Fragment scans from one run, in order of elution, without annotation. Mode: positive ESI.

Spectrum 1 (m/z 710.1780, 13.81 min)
mz,intensity
51.9104,3
62.9823,5
73.0292,3
117.1313,3
198.9654,24
242.9549,10
303.3236,7
311.0905,13
355.0804,26
467.1305,6
467.2049,100

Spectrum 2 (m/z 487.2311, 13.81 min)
mz,intensity
99.9853,1
107.0078,1
129.9876,1
142.9386,19
303.3081,1
303.3421,1
319.2212,1
363.2472,1
367.2809,6
383.2755,1
399.1187,1
407.2741,4
487.2312,100

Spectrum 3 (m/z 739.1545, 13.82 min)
mz,intensity
51.9106,3
67.9811,2
107.9137,2
198.9650,24
242.9544,8
303.3325,8
311.0905,11
355.0798,20
467.2050,100
468.9290,2
489.9686,2
567.4997,3
706.2717,2

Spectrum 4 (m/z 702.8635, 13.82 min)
mz,intensity
90.9771,68
158.9641,60
226.9514,100
294.9392,3
362.9260,9
467.2054,4

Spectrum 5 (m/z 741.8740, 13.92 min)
mz,intensity
62.9824,11
76.0221,4
90.9771,76
129.1195,4
129.9877,100
158.9641,52
197.9755,26
223.9870,4
226.9516,81
265.9621,93
401.9365,6
523.5536,4

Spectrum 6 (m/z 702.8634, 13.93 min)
mz,intensity
90.9772,68
158.9642,60
226.9516,100
294.9398,3
362.9254,6

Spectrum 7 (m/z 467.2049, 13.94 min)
mz,intensity
51.9107,5
62.9824,25
74.0971,6
87.0449,4
90.9772,7
198.9647,78
203.0776,3
242.9544,29
243.9399,3
294.1605,3
303.3200,7
311.0901,38
355.0801,60
467.2053,100

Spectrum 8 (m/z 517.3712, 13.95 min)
mz,intensity
54.0578,5
90.9770,41
108.9484,16
149.0215,5
158.9639,6
217.8473,26
303.3290,8
517.3717,100

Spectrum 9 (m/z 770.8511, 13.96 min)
mz,intensity
55.9376,3
57.0706,6
67.0551,3
69.0707,4
85.1021,5
90.9770,16
94.0460,3
95.0860,8
109.1014,4
143.8654,4
158.9643,13
159.1880,3
195.0031,100
222.7730,6
226.9515,28
286.9915,4
362.9274,4
577.5163,6

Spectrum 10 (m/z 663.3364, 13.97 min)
mz,intensity
89.0602,2
113.8787,2
170.9988,2
303.3141,2
337.7470,2
346.2473,2
543.3879,17
663.3359,100

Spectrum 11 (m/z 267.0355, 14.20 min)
mz,intensity
59.0319,2
61.0113,2
73.0474,100
75.0268,4
91.0579,79
114.0734,5
192.9827,3
211.0266,7
225.0419,6
227.0222,12
229.0015,36
247.0125,7
248.9898,5
251.0049,7
252.9834,31
254.9640,2
264.9876,3
265.0189,22
267.0349,21

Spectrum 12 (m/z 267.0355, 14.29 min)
mz,intensity
57.0706,3
73.0474,100
75.0269,2
91.0579,90
93.0364,2
114.0735,4
192.9823,3
210.9903,2
211.0272,5
218.2503,8
225.0425,5
227.0229,10
229.0015,36
240.9470,4
247.0106,8
248.9896,5
251.0031,9
252.9831,26
265.0192,24
267.0352,25

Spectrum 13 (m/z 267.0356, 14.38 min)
mz,intensity
59.0319,2
61.0110,3
71.0861,2
73.0474,100
91.0579,86
109.0691,2
114.0734,6
211.0272,6
218.2296,6
225.0428,7
227.0218,11
229.0016,42
230.8828,2
247.0127,8
248.9885,6
251.0058,8
251.9745,3
252.9829,26
254.9608,3
265.0199,22
267.0353,23

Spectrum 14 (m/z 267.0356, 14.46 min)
mz,intensity
59.0320,2
73.0474,100
75.0267,4
91.0578,93
114.0739,4
210.9910,4
211.0277,6
225.0438,6
227.0223,8
229.0015,34
247.0119,5
248.9887,3
251.0049,9
252.0187,2
252.9559,3
252.9831,23
265.0194,22
267.0354,23

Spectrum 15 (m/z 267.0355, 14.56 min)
mz,intensity
61.0111,3
73.0474,100
77.0423,3
91.0579,86
114.0734,4
192.9821,3
210.9911,4
211.0278,5
219.8763,3
225.0427,8
227.0221,11
229.0015,38
240.9478,4
247.0117,4
248.9896,7
250.9759,2
251.0053,10
252.9832,28
265.0194,24
267.0356,24

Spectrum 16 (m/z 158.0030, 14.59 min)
mz,intensity
63.0027,3
72.0814,4
78.9976,15
87.0556,2
97.0080,29
106.9923,42
113.0600,4
116.0708,2
125.0027,100
130.0083,2
148.0186,6

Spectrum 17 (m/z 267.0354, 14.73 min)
mz,intensity
59.0323,2
73.0474,100
75.0272,2
77.0428,2
91.0578,93
114.0743,4
192.9823,3
211.0276,6
225.0427,8
227.0222,11
229.0014,38
240.9464,2
247.0131,7
248.9898,4
250.9712,2
251.0044,7
252.9834,29
265.0196,25
267.0351,22

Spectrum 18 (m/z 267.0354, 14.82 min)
mz,intensity
73.0474,100
75.0272,2
91.0579,91
114.0744,4
210.9921,2
211.0279,5
220.8652,3
225.0432,6
227.0227,10
229.0017,35
247.0126,7
248.9885,6
250.9759,2
251.0050,8
252.9534,2
252.9833,30
253.0115,3
265.0198,20
267.0354,22

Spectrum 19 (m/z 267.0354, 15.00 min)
mz,intensity
61.0110,3
73.0474,100
75.0267,2
91.0578,98
114.0733,4
192.9814,2
211.0271,6
225.0423,6
227.0220,12
228.9766,2
229.0014,38
240.9466,2
247.0122,7
248.9882,5
251.0041,9
252.9527,2
252.9832,27
265.0199,23
267.0346,23

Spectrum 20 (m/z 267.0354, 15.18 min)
mz,intensity
59.0318,2
61.0112,3
73.0475,100
75.0268,4
91.0579,91
114.0736,5
192.9830,3
211.0273,6
225.0422,6
227.0225,11
229.0016,37
240.9473,3
247.0126,7
248.9897,4
251.0048,10
252.9834,29
265.0197,23
267.0356,21

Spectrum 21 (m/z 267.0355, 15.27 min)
mz,intensity
61.0111,2
73.0474,100
91.0579,87
114.0734,5
211.0275,7
225.0426,6
227.0227,11
229.0014,37
247.0124,5
248.9906,5
250.9736,2
251.0046,8
252.9833,27
265.0198,23
267.0352,23

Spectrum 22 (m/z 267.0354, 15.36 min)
mz,intensity
73.0474,100
75.0268,3
91.0579,94
114.0738,4
192.9832,3
210.9913,2
211.0274,6
220.9996,3
223.0270,2
225.0427,6
227.0224,12
229.0016,34
240.9466,2
247.0127,7
248.9895,5
250.9725,2
251.0047,9
252.9833,23
265.0200,22
267.0354,21

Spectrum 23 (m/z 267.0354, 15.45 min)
mz,intensity
59.0323,2
61.0116,3
73.0474,100
75.0271,4
91.0578,88
93.0373,2
114.0744,5
210.9910,2
211.0275,5
221.0009,2
225.0431,5
227.0227,10
229.0017,39
229.0273,2
240.9465,3
247.0132,6
248.9871,5
249.9991,2
251.0046,6
252.9834,27
253.0117,2
265.0196,23
267.0353,22

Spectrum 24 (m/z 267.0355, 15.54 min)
mz,intensity
73.0474,100
75.0267,2
91.0579,86
114.0731,5
192.9831,3
210.9908,2
211.0270,5
225.0417,6
227.0220,10
229.0015,39
229.0271,2
240.9485,2
247.0113,7
248.9897,5
251.0041,8
252.9831,26
265.0197,22
267.0353,21

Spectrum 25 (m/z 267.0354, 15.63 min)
mz,intensity
61.0112,3
73.0474,100
75.0268,3
91.0578,88
114.0733,5
210.9913,2
211.0270,6
217.1739,4
225.0424,5
227.0223,10
229.0016,36
240.9471,2
247.0125,5
248.9895,3
251.0039,7
252.9834,25
265.0195,23
267.0354,20

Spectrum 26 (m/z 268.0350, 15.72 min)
mz,intensity
71.0059,17
71.0101,5
73.0474,100
74.0434,5
74.0473,19
74.0514,16
91.0579,94
92.0577,19
92.0625,6
95.0868,7
116.0370,5
212.0271,9
217.1821,33
227.0236,5
228.0238,10
229.0016,17
230.0010,33
248.0128,10
249.9904,7
252.0047,12
253.9846,35
266.0200,36
268.0356,28

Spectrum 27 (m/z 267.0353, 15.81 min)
mz,intensity
73.0474,100
75.0265,3
91.0578,82
114.0732,3
192.9820,2
211.0275,7
217.1685,3
217.1949,4
225.0430,6
227.0223,12
228.9765,2
229.0014,37
240.9469,2
247.0130,5
248.9889,5
250.9736,2
251.0045,8
252.9833,27
265.0197,24
267.0351,22

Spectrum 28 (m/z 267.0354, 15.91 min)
mz,intensity
73.0474,100
91.0579,96
114.0745,4
192.9828,3
210.9919,2
211.0268,6
225.0413,5
227.0225,11
229.0016,35
240.9465,2
247.0136,7
248.9888,4
251.0033,9
252.9531,2
252.9832,25
265.0199,21
267.0353,21

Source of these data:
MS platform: Q Exactive HF
Preparation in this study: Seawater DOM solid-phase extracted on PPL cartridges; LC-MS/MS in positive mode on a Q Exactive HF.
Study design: Dissolved organic matter extracted from seawater by PPL solid-phase extraction was profiled by untargeted LC-MS/MS in positive mode. Samples include ocean casts and shipboard incubation experiments (E1-E3) with time zero and final or later time points.
Run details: run type: pooled QC; method: LC-MS/MS positive mode, Q Exactive HF
Study: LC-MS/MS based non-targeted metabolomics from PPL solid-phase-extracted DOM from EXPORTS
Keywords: DOM, LC-MS/MS
